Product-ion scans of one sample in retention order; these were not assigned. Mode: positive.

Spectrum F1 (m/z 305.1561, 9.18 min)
**S (>50%)** 90.981, 266.945, 281.935, 305.157
**M (15-50%)** 111.118, 113.060, 140.113, 158.961, 181.059, 188.088, 211.204, 220.063, 234.856, 243.104, 258.887, 260.066, 303.127
**W (<15%)** 303.154

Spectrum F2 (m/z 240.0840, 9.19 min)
**S (>50%)** 240.085
**M (15-50%)** 90.976, 113.134, 152.109, 154.158, 158.080, 158.105, 172.125, 173.101, 200.084, 217.977
**W (<15%)** 172.097, 194.092

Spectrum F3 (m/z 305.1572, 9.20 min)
**S (>50%)** 305.157
**M (15-50%)** 90.980, 101.968, 112.117, 115.113, 139.082, 154.047, 186.109, 218.938, 224.109, 265.955, 282.900, 303.220
**W (<15%)** 139.040

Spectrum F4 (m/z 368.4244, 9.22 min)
**S (>50%)** 368.424
**M (15-50%)** 173.013, 348.987
**W (<15%)** 97.100, 105.073, 139.087, 153.132, 158.960, 175.951, 184.887, 200.196, 204.972, 208.890, 228.238, 252.905, 257.963, 270.883, 298.860, 301.209, 309.206, 311.177, 314.084, 321.067, 322.161, 323.054, 329.196, 331.251, 335.236, 347.218, 351.229, 353.222, 356.908, 357.719, 366.157, 366.364, 366.404

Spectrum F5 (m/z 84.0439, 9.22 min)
**S (>50%)** 84.046
**M (15-50%)** 83.060

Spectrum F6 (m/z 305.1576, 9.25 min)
**S (>50%)** 305.155
**M (15-50%)** 111.115, 113.060, 120.052, 123.045, 135.933, 172.094, 173.138, 194.868, 196.983, 203.146, 219.146, 241.888, 242.850, 244.153, 245.111, 256.134, 258.890, 261.134, 263.168, 285.893, 289.244

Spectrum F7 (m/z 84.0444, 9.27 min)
**S (>50%)** 84.044
**W (<15%)** 84.298

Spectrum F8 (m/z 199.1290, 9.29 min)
**S (>50%)** 199.131
**M (15-50%)** 102.954, 163.141, 177.950, 182.122
**W (<15%)** 80.941, 144.099

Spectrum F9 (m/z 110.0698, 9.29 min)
**S (>50%)** 97.008, 110.071
**M (15-50%)** 84.949, 100.016

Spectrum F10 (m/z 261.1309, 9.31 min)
**S (>50%)** 261.130
**W (<15%)** 82.942, 175.082, 185.101, 186.119, 202.082, 246.135

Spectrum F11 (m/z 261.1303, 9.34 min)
**S (>50%)** 261.132
**M (15-50%)** 186.114, 216.085
**W (<15%)** 80.945, 147.112, 172.094, 179.071, 187.113, 192.084, 211.880, 212.914, 219.132, 244.088

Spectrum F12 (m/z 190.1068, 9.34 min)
**S (>50%)** 87.042, 190.105
**M (15-50%)** 130.086, 147.955, 169.910
**W (<15%)** 107.057, 117.963, 120.966, 155.905, 173.104, 174.097

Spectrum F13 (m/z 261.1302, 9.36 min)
**S (>50%)** 261.129
**W (<15%)** 90.974, 103.955, 142.904, 172.089, 186.111, 187.168, 191.902, 201.160, 202.100, 203.121, 231.290, 242.113, 243.883, 244.029, 255.899, 258.961

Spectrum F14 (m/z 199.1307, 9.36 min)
**S (>50%)** 199.130
**M (15-50%)** 110.056, 132.985, 158.963, 182.877
**W (<15%)** 156.111

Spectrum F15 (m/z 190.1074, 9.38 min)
**S (>50%)** 130.088, 190.105
**M (15-50%)** 87.041, 88.048, 108.054, 120.946, 125.060, 134.016, 145.101, 150.083, 151.051, 175.988
**W (<15%)** 149.081

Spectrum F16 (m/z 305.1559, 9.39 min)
**S (>50%)** 305.157
**M (15-50%)** 113.062, 158.966, 168.047, 210.978, 211.042, 219.898, 226.984, 245.880, 249.129, 285.158, 303.154
**W (<15%)** 157.096, 211.921, 212.839, 220.021, 220.860, 303.068

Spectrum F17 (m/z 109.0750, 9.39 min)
**S (>50%)** 109.075
**M (15-50%)** 83.517
**W (<15%)** 96.466

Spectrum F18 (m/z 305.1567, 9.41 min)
**S (>50%)** 305.156
**M (15-50%)** 113.054, 192.980, 199.168, 205.100, 245.886, 264.107, 267.098
**W (<15%)** 161.020, 185.074, 226.918, 248.822, 263.891, 265.152, 303.185, 303.261

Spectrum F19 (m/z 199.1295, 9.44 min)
**S (>50%)** 199.131
**M (15-50%)** 80.945, 116.084, 118.963, 148.974, 158.105, 159.098

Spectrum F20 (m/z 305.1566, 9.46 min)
**S (>50%)** 305.158
**M (15-50%)** 165.117, 234.129, 249.136, 278.036
**W (<15%)** 138.907, 198.866, 257.970, 258.887, 258.986, 283.131

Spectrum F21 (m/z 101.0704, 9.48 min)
**S (>50%)** 101.071
**M (15-50%)** 93.070

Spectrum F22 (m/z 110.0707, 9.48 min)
**S (>50%)** 110.070
**M (15-50%)** 97.010

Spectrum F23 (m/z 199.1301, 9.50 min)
**S (>50%)** 199.129
**M (15-50%)** 123.087, 135.966, 156.987, 158.966, 169.092, 185.109
**W (<15%)** 107.059, 153.088, 155.942, 179.980

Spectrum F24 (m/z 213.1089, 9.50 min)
**S (>50%)** 213.112
**M (15-50%)** 127.029, 130.089, 132.058, 184.097, 184.153, 186.994, 195.126, 195.133, 207.977, 211.250
**W (<15%)** 126.975, 199.045

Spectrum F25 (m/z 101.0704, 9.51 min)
**S (>50%)** 100.512, 101.073
**M (15-50%)** 100.951

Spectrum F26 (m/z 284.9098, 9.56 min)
**S (>50%)** 80.946, 83.083, 98.922, 136.072, 148.933, 158.961, 170.974, 182.098, 214.190, 216.923, 225.134, 226.957, 238.106, 267.195, 280.920
**M (15-50%)** 80.963, 133.081, 169.090, 172.117, 217.109, 217.906, 219.023, 229.086, 229.113, 233.919, 240.233, 243.157, 261.896, 269.204, 283.137

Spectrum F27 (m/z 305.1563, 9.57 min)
**S (>50%)** 305.155
**M (15-50%)** 107.963, 111.115, 165.127, 203.124, 213.019, 303.137
**W (<15%)** 219.085, 265.136, 279.001, 288.109

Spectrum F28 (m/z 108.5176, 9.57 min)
**S (>50%)** 97.004, 99.514
**W (<15%)** 94.257

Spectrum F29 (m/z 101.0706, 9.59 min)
**S (>50%)** 101.071
**M (15-50%)** 100.508, 101.087

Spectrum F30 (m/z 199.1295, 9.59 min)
**S (>50%)** 199.130
**M (15-50%)** 108.042, 138.125, 153.982, 158.961, 160.090, 180.137
**W (<15%)** 192.018

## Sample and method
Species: Homo sapiens
Instrument: maXis
Clinical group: healthy
Method: C18 positive ESI, maXis Q-TOF
Time: week 0
Treatment: personal products before study
Material: skin swab, Foot
Study: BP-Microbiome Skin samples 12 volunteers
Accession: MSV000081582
